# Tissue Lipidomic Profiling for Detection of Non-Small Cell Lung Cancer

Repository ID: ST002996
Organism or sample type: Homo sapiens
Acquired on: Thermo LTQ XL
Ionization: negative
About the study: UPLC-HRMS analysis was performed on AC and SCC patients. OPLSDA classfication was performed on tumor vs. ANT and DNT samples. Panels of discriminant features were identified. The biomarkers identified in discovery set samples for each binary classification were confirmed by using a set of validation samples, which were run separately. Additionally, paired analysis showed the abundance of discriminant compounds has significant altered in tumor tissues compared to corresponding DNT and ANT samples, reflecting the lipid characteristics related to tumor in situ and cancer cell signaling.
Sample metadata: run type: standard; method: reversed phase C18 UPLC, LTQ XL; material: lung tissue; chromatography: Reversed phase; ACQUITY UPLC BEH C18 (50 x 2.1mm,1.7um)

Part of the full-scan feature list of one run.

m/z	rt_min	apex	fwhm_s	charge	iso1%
142.040	8.62	2.5e5	15	1	12
117.019	8.66	7.5e4	6	-	-
139.006	8.68	8.9e4	106	-	-
788.545	8.68	8.7e4	152	1	55
107.024	8.72	4.8e5	45	-	-
134.035	8.72	3.4e5	11	-	-
112.984	8.74	1.0e7	15	-	-
128.009	8.74	3.6e5	154	-	-
117.019	8.74	8.0e4	9	-	-
140.024	8.76	2.2e5	62	-	-
112.984	8.84	9.8e6	12	-	-
126.904	8.84	1.6e6	49	-	-
146.035	8.89	3.4e5	25	1	11
142.040	8.95	2.5e5	9	-	-
117.020	8.97	8.0e4	22	-	-
112.984	9.05	1.0e7	7	-	-
174.828	9.07	9.1e4	26	-	-
134.035	9.09	3.5e5	25	-	-
142.040	9.09	2.5e5	9	-	-
140.024	9.09	2.2e5	142	-	-
132.019	9.11	3.3e5	254	-	-
305.937	9.13	1.2e5	6	-	-
249.978	9.13	9.7e4	6	-	-
160.841	9.13	8.5e4	9	-	-
136.862	9.13	7.9e4	9	-	-
134.864	9.15	1.7e5	6	-	-
228.798	9.15	1.3e5	7	-	-
231.931	9.15	1.1e5	6	-	-
130.040	9.25	3.4e5	155	-	-
134.035	9.27	3.1e5	9	-	-
112.984	9.29	9.6e6	14	-	-
117.019	9.29	8.5e4	13	-	-
146.035	9.31	3.2e5	21	-	-
174.828	9.33	7.9e4	11	-	-
109.039	9.37	2.8e5	59	-	-
112.988	9.46	7.2e4	25	-	-
126.904	9.54	1.5e6	19	-	-
112.984	9.56	9.7e6	14	-	-
174.828	9.56	6.6e4	9	-	-
134.035	9.60	3.2e5	7	-	-
117.019	9.60	9.5e4	16	-	-
142.040	9.64	2.8e5	32	1	12
132.019	9.74	3.4e5	45	-	-
142.040	9.74	2.4e5	5	-	-
117.019	9.74	6.6e4	5	-	-
174.828	9.78	7.4e4	25	-	-
112.984	9.84	9.7e6	19	-	-
134.035	9.84	3.5e5	16	-	-
126.904	9.89	1.5e6	11	-	-
117.019	9.91	7.8e4	9	-	-
112.988	9.91	7.4e4	27	-	-
142.040	9.93	2.5e5	12	-	-
134.035	9.95	3.3e5	6	-	-
146.035	9.99	3.2e5	31	-	-
134.035	10.05	3.0e5	7	-	-
200.057	10.07	5.5e4	149	-	-
126.904	10.13	1.5e6	7	-	-
142.040	10.13	2.6e5	9	-	-
117.019	10.17	9.1e4	28	-	-
112.984	10.21	9.5e6	13	-	-
112.988	10.27	6.7e4	26	-	-
109.039	10.31	2.9e5	15	-	-
134.035	10.34	3.1e5	8	-	-
174.828	10.34	8.0e4	22	-	-
126.904	10.36	1.5e6	11	-	-
174.828	10.40	8.1e4	5	-	-
126.904	10.44	1.5e6	14	-	-
109.039	10.46	3.0e5	58	-	-
134.035	10.48	3.4e5	13	-	-
142.040	10.48	2.8e5	7	-	-
107.024	10.50	4.8e5	85	-	-
132.019	10.50	3.3e5	134	-	-
151.050	10.50	5.6e4	89	-	-
144.019	10.52	2.6e5	72	-	-
133.039	10.52	2.2e5	12	-	-
112.984	10.60	9.9e6	20	-	-
117.019	10.60	9.1e4	19	-	-
331.066	10.64	6.0e4	93	-	-
142.040	10.68	2.5e5	14	-	-
112.984	10.70	9.9e6	7	-	-
146.035	10.70	3.3e5	36	-	-
174.828	10.70	8.2e4	54	-	-
134.035	10.78	3.1e5	6	-	-
187.050	10.81	5.6e4	146	-	-
231.931	10.83	9.7e4	8	-	-
117.019	10.85	9.2e4	6	-	-
126.904	10.91	1.5e6	14	-	-
133.039	10.93	2.3e5	67	-	-
142.040	10.97	2.8e5	16	1	12
146.035	11.09	3.3e5	16	-	-
117.019	11.09	9.8e4	13	-	-
134.035	11.11	3.3e5	24	-	-
126.904	11.19	1.6e6	24	-	-
112.981	11.19	9.5e4	55	-	-
117.019	11.21	7.9e4	11	-	-
112.984	11.32	9.7e6	8	-	-
134.864	11.34	2.0e5	8	-	-
269.960	11.34	1.7e5	7	-	-
249.978	11.34	1.5e5	5	-	-
162.838	11.34	1.1e5	7	-	-
160.841	11.34	1.0e5	7	-	-
136.862	11.34	1.0e5	12	-	-
117.019	11.34	7.9e4	12	-	-
146.035	11.38	3.3e5	16	-	-
134.035	11.38	3.0e5	13	-	-
136.050	11.40	1.5e5	470	-	-
144.019	11.44	2.6e5	7	-	-
112.984	11.50	9.7e6	8	-	-
134.035	11.50	3.1e5	9	-	-
109.039	11.54	3.0e5	32	-	-
112.984	11.58	9.8e6	6	-	-
142.040	11.58	2.8e5	34	-	-
132.867	11.60	3.9e5	5	-	-
134.864	11.60	2.6e5	5	-	-
249.978	11.60	2.2e5	5	-	-
231.931	11.60	1.4e5	5	-	-
136.862	11.60	1.2e5	9	-	-
302.820	11.60	5.4e4	70	-	-
117.019	11.62	8.1e4	11	-	-
134.035	11.64	3.7e5	28	1	7
213.077	11.64	5.4e4	25	-	-
126.904	11.68	1.6e6	6	-	-
142.040	11.79	2.6e5	9	-	-
126.904	11.91	1.6e6	26	-	-
112.984	11.93	1.0e7	32	-	-
130.040	11.93	3.4e5	36	-	-
107.024	11.95	4.6e5	150	-	-
144.019	11.95	2.6e5	61	-	-
142.040	11.99	2.5e5	15	-	-
109.039	12.03	2.8e5	19	-	-
117.019	12.13	8.7e4	23	-	-
142.040	12.17	2.6e5	12	-	-
117.019	12.18	7.2e4	8	-	-
133.039	12.26	2.3e5	213	-	-
134.035	12.28	3.2e5	16	-	-
140.024	12.30	2.3e5	66	-	-
109.039	12.34	3.2e5	41	-	-
142.040	12.34	2.4e5	5	-	-
117.019	12.36	8.6e4	6	-	-
146.035	12.38	3.3e5	42	-	-
146.035	12.44	3.0e5	12	-	-
134.035	12.52	3.3e5	9	-	-
117.019	12.58	9.5e4	14	-	-
116.024	12.60	4.7e5	437	-	-
144.019	12.65	2.6e5	38	-	-
135.019	12.65	1.5e5	191	-	-
140.024	12.67	2.2e5	59	-	-
146.035	12.69	3.5e5	14	-	-
117.019	12.69	7.8e4	6	-	-
126.904	12.71	1.6e6	38	-	-
134.864	12.79	9.9e4	74	-	-
160.841	12.79	9.8e4	6	-	-
249.978	12.79	7.4e4	9	-	-
141.019	12.81	3.6e5	119	-	-
126.904	12.85	1.6e6	16	-	-
112.984	12.91	9.9e6	15	-	-
117.019	12.91	7.9e4	18	-	-
134.035	12.93	3.1e5	22	-	-
237.078	12.95	5.5e4	31	-	-
146.035	12.97	3.3e5	9	-	-
142.040	12.97	2.5e5	9	-	-
132.019	13.01	3.1e5	115	-	-
109.039	13.05	2.8e5	25	-	-
112.984	13.09	9.7e6	5	-	-
142.040	13.18	2.6e5	13	-	-
126.904	13.20	1.9e6	12	-	-
134.035	13.20	3.2e5	6	1	12
144.019	13.20	2.3e5	7	-	-
117.019	13.20	8.3e4	40	-	-
112.984	13.22	1.0e7	7	-	-
112.980	13.26	9.8e4	27	-	-
352.708	13.28	5.5e4	37	-	-
134.893	13.30	1.0e5	33	-	-
266.764	13.30	7.1e4	28	-	-
130.040	13.32	3.4e5	181	-	-
134.035	13.32	2.9e5	8	-	-
112.984	13.34	1.1e7	8	-	-
262.769	13.34	2.8e5	33	-	-
260.772	13.34	2.5e5	32	-	-
109.039	13.38	2.8e5	19	-	-
174.828	13.38	1.7e5	27	-	-
459.060	13.38	7.3e4	37	-	-
176.825	13.38	6.1e4	35	-	-
131.035	13.40	2.0e5	68	-	-
264.766	13.40	1.6e5	29	-	-
290.069	13.40	6.2e4	42	-	-
122.035	13.42	2.3e5	670	-	-
112.984	13.44	1.2e7	5	-	-
126.018	13.44	5.6e4	61	-	-
310.931	13.44	5.6e4	83	-	-
822.530	13.46	9.2e4	16	1	42
107.024	13.47	4.1e5	13	-	-
140.070	13.51	3.2e5	41	-	-
821.528	13.51	1.9e5	18	-	-
181.062	13.51	8.4e4	18	-	-
844.608	13.53	7.2e4	21	1	54
728.532	13.53	7.0e4	13	-	-
316.948	13.53	5.5e4	7	-	-
126.904	13.55	3.1e6	29	-	-
742.548	13.55	1.3e5	23	-	-
